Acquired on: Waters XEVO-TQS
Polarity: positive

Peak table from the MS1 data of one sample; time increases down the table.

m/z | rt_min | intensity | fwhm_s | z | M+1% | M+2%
362.938 | 13.15 | 2.2e6 | 46 | - | - | -
402.518 | 13.15 | 2.1e6 | 56 | - | - | -
402.014 | 13.15 | 2.0e6 | 30 | - | - | -
348.316 | 13.15 | 2.0e6 | 34 | - | - | -
401.951 | 13.15 | 1.9e6 | 28 | - | - | -
348.253 | 13.15 | 1.9e6 | 48 | - | - | -
335.333 | 13.15 | 1.8e6 | 58 | - | - | -
335.081 | 13.15 | 1.8e6 | 54 | - | - | -
389.598 | 13.15 | 1.7e6 | 16 | - | - | -
348.001 | 13.15 | 1.5e6 | 22 | - | - | -
374.535 | 13.15 | 1.3e6 | 16 | - | - | -
388.148 | 13.19 | 5.8e6 | 34 | - | - | -
326.068 | 13.19 | 3.5e6 | 92 | - | - | -
326.005 | 13.19 | 2.9e6 | 74 | - | - | -
346.552 | 13.19 | 2.3e6 | 78 | - | - | -
335.018 | 13.19 | 2.1e6 | 54 | - | - | -
96.315 | 13.19 | 2.0e6 | 46 | - | - | -
95.811 | 13.19 | 2.0e6 | 50 | - | - | -
345.921 | 13.19 | 2.0e6 | 56 | - | - | -
389.220 | 13.19 | 1.8e6 | 38 | - | - | -
96.378 | 13.19 | 1.7e6 | 24 | - | - | -
149.140 | 13.19 | 1.3e6 | 18 | - | - | -
91.083 | 13.22 | 2.6e6 | 36 | - | - | -
346.047 | 13.22 | 2.5e6 | 54 | - | - | -
241.168 | 13.22 | 2.2e6 | 32 | - | - | -
227.806 | 13.22 | 2.1e6 | 16 | - | - | -
348.127 | 13.22 | 1.8e6 | 52 | - | - | -
325.816 | 13.22 | 1.7e6 | 52 | - | - | -
430.437 | 13.22 | 1.7e6 | 20 | - | - | -
367.413 | 13.22 | 1.6e6 | 26 | - | - | -
278.860 | 13.22 | 1.6e6 | 30 | - | - | -
326.257 | 13.25 | 3.4e6 | 106 | - | - | -
96.000 | 13.25 | 3.1e6 | 52 | - | - | -
346.426 | 13.25 | 2.4e6 | 72 | - | - | -
240.979 | 13.25 | 2.2e6 | 34 | - | - | -
228.436 | 13.25 | 1.8e6 | 28 | - | - | -
345.984 | 13.25 | 1.8e6 | 62 | - | - | -
227.995 | 13.25 | 1.8e6 | 42 | - | - | -
348.379 | 13.25 | 1.7e6 | 60 | - | - | -
348.064 | 13.25 | 1.7e6 | 38 | - | - | -
374.031 | 13.25 | 1.6e6 | 24 | - | - | -
95.559 | 13.25 | 1.5e6 | 22 | - | - | -
363.380 | 13.25 | 1.3e6 | 24 | - | - | -
211.985 | 13.25 | 1.3e6 | 18 | - | - | -
346.111 | 13.29 | 2.5e6 | 68 | - | - | -
346.300 | 13.29 | 2.3e6 | 56 | - | - | -
402.077 | 13.29 | 2.1e6 | 44 | - | - | -
90.957 | 13.29 | 2.1e6 | 42 | - | - | -
402.392 | 13.29 | 2.0e6 | 64 | - | - | -
335.522 | 13.29 | 1.9e6 | 54 | - | - | -
430.752 | 13.29 | 1.7e6 | 20 | - | - | -
331.677 | 13.32 | 2.2e7 | 50 | - | - | -
402.455 | 13.32 | 2.3e6 | 56 | - | - | -
306.593 | 13.32 | 2.2e6 | 62 | - | - | -
228.184 | 13.32 | 1.9e6 | 32 | - | - | -
430.500 | 13.32 | 1.8e6 | 38 | - | - | -
429.996 | 13.32 | 1.7e6 | 44 | - | - | -
374.661 | 13.32 | 1.6e6 | 14 | - | - | -
113.651 | 13.32 | 1.6e6 | 22 | - | - | -
348.442 | 13.32 | 1.5e6 | 52 | - | - | -
303.693 | 13.35 | 1.1e7 | 60 | - | - | -
325.942 | 13.35 | 3.0e6 | 60 | - | - | -
268.523 | 13.35 | 3.0e6 | 54 | - | - | -
334.955 | 13.35 | 2.6e6 | 54 | - | - | -
325.879 | 13.35 | 2.4e6 | 74 | - | - | -
430.311 | 13.35 | 2.1e6 | 68 | - | - | -
346.489 | 13.35 | 2.1e6 | 64 | - | - | -
428.610 | 13.35 | 1.8e6 | 18 | - | - | -
268.775 | 13.35 | 1.6e6 | 40 | - | - | -
306.656 | 13.35 | 1.5e6 | 32 | - | - | -
173.156 | 13.35 | 1.4e6 | 14 | - | - | -
114.911 | 13.35 | 1.4e6 | 16 | - | - | -
347.938 | 13.35 | 1.4e6 | 24 | - | - | -
415.123 | 13.35 | 1.2e6 | 18 | - | - | -
305.836 | 13.39 | 3.2e6 | 88 | - | - | -
267.956 | 13.39 | 3.2e6 | 96 | - | - | -
305.899 | 13.39 | 2.9e6 | 78 | - | - | -
306.340 | 13.39 | 2.6e6 | 86 | - | - | -
306.277 | 13.39 | 2.3e6 | 82 | - | - | -
402.329 | 13.39 | 2.0e6 | 54 | - | - | -
346.615 | 13.39 | 2.0e6 | 70 | - | - | -
414.934 | 13.39 | 1.6e6 | 16 | - | - | -
402.707 | 13.39 | 1.5e6 | 20 | - | - | -
278.734 | 13.39 | 1.4e6 | 22 | - | - | -
267.893 | 13.42 | 2.9e6 | 70 | - | - | -
306.025 | 13.42 | 1.9e6 | 72 | - | - | -
374.220 | 13.42 | 1.6e6 | 50 | - | - | -
326.194 | 13.45 | 3.5e6 | 90 | - | - | -
306.404 | 13.45 | 2.7e6 | 74 | - | - | -
240.790 | 13.45 | 1.6e6 | 10 | - | - | -
240.601 | 13.49 | 5.0e6 | 68 | - | - | -
306.088 | 13.52 | 2.3e6 | 72 | - | - | -
430.563 | 13.52 | 1.8e6 | 54 | - | - | -
240.727 | 13.55 | 1.9e6 | 58 | - | - | -
348.001 | 13.55 | 1.6e6 | 24 | - | - | -
341.194 | 13.55 | 1.6e6 | 24 | - | - | -
374.157 | 13.55 | 1.3e6 | 10 | - | - | -
335.396 | 13.59 | 2.0e6 | 58 | - | - | -
367.728 | 13.59 | 1.7e6 | 18 | - | - | -
430.374 | 13.59 | 1.5e6 | 54 | - | - | -
461.570 | 13.59 | 1.3e6 | 14 | - | - | -
334.892 | 13.62 | 2.5e6 | 58 | - | - | -
306.151 | 13.62 | 2.3e6 | 78 | - | - | -
374.409 | 13.65 | 2.1e6 | 48 | - | - | -
335.270 | 13.65 | 1.7e6 | 64 | - | - | -
374.283 | 13.65 | 1.7e6 | 16 | - | - | -
363.317 | 13.65 | 1.4e6 | 16 | - | - | -
430.248 | 13.69 | 2.2e6 | 64 | - | - | -
402.644 | 13.69 | 1.8e6 | 56 | - | - | -
171.076 | 13.69 | 1.3e6 | 14 | - | - | -
387.770 | 13.69 | 1.3e6 | 24 | - | - | -
389.346 | 13.75 | 1.5e6 | 12 | - | - | -
171.013 | 13.79 | 1.6e6 | 32 | - | - | -
419.345 | 13.85 | 1.2e6 | 20 | - | - | -
306.467 | 13.89 | 2.0e6 | 76 | - | - | -
369.241 | 13.89 | 1.9e6 | 10 | - | - | -
428.673 | 13.89 | 1.9e6 | 38 | - | - | -
283.146 | 13.92 | 1.5e6 | 12 | - | - | -
428.547 | 13.95 | 1.8e6 | 34 | - | - | -
340.816 | 13.95 | 1.4e6 | 24 | - | - | -
356.258 | 14.06 | 1.8e6 | 10 | - | - | -
227.680 | 14.09 | 2.1e6 | 28 | - | - | -
305.962 | 14.12 | 2.6e6 | 76 | - | - | -
356.069 | 14.12 | 2.3e6 | 40 | - | - | -
148.699 | 14.12 | 2.3e6 | 30 | - | - | -
430.122 | 14.16 | 2.2e6 | 16 | - | - | -
209.274 | 14.19 | 2.2e6 | 14 | - | - | -
428.610 | 14.19 | 2.2e6 | 42 | - | - | -
414.871 | 14.19 | 1.9e6 | 36 | - | - | -
209.022 | 14.22 | 1.9e6 | 26 | - | - | -
112.705 | 14.29 | 2.6e6 | 38 | - | - | -
115.037 | 14.29 | 2.4e6 | 30 | - | - | -
112.516 | 14.29 | 2.3e6 | 26 | - | - | -
209.085 | 14.32 | 2.4e6 | 34 | - | - | -
368.926 | 14.36 | 2.6e6 | 38 | - | - | -
341.005 | 14.36 | 2.4e6 | 32 | - | - | -
112.579 | 14.39 | 2.3e6 | 16 | - | - | -
227.617 | 14.39 | 2.3e6 | 28 | - | - | -
239.719 | 14.39 | 2.2e6 | 40 | - | - | -
279.553 | 14.39 | 2.2e6 | 18 | - | - | -
341.194 | 14.39 | 2.1e6 | 30 | - | - | -
356.195 | 14.42 | 2.8e6 | 34 | - | - | -
281.444 | 14.42 | 2.4e6 | 14 | - | - | -
173.219 | 14.42 | 2.3e6 | 26 | - | - | -
429.303 | 14.46 | 3.0e6 | 56 | - | - | -
250.686 | 14.49 | 3.0e6 | 28 | - | - | -
115.164 | 14.49 | 2.7e6 | 48 | - | - | -
428.862 | 14.49 | 2.6e6 | 76 | - | - | -
372.455 | 14.49 | 2.4e6 | 38 | - | - | -
282.957 | 14.49 | 2.2e6 | 16 | - | - | -
488.733 | 14.49 | 2.1e6 | 18 | - | - | -
112.894 | 14.52 | 3.4e6 | 40 | - | - | -
132.436 | 14.56 | 3.7e6 | 44 | - | - | -
115.100 | 14.56 | 2.4e6 | 38 | - | - | -
414.492 | 14.56 | 2.2e6 | 46 | - | - | -
114.659 | 14.56 | 2.2e6 | 12 | - | - | -
340.879 | 14.56 | 2.2e6 | 18 | - | - | -
414.745 | 14.59 | 3.1e6 | 42 | - | - | -
282.075 | 14.62 | 2.3e6 | 22 | - | - | -
267.893 | 14.62 | 2.3e6 | 14 | - | - | -
114.848 | 14.66 | 2.9e6 | 38 | - | - | -
429.366 | 14.66 | 2.8e6 | 18 | - | - | -
283.146 | 14.66 | 2.4e6 | 26 | - | - | -
114.722 | 14.66 | 2.4e6 | 40 | - | - | -
355.690 | 14.72 | 2.9e6 | 18 | - | - | -
428.799 | 14.72 | 2.5e6 | 90 | - | - | -
408.946 | 14.72 | 2.5e6 | 32 | - | - | -
281.507 | 14.76 | 2.4e6 | 24 | - | - | -
487.976 | 14.76 | 2.2e6 | 14 | - | - | -
488.039 | 14.82 | 2.6e6 | 16 | - | - | -
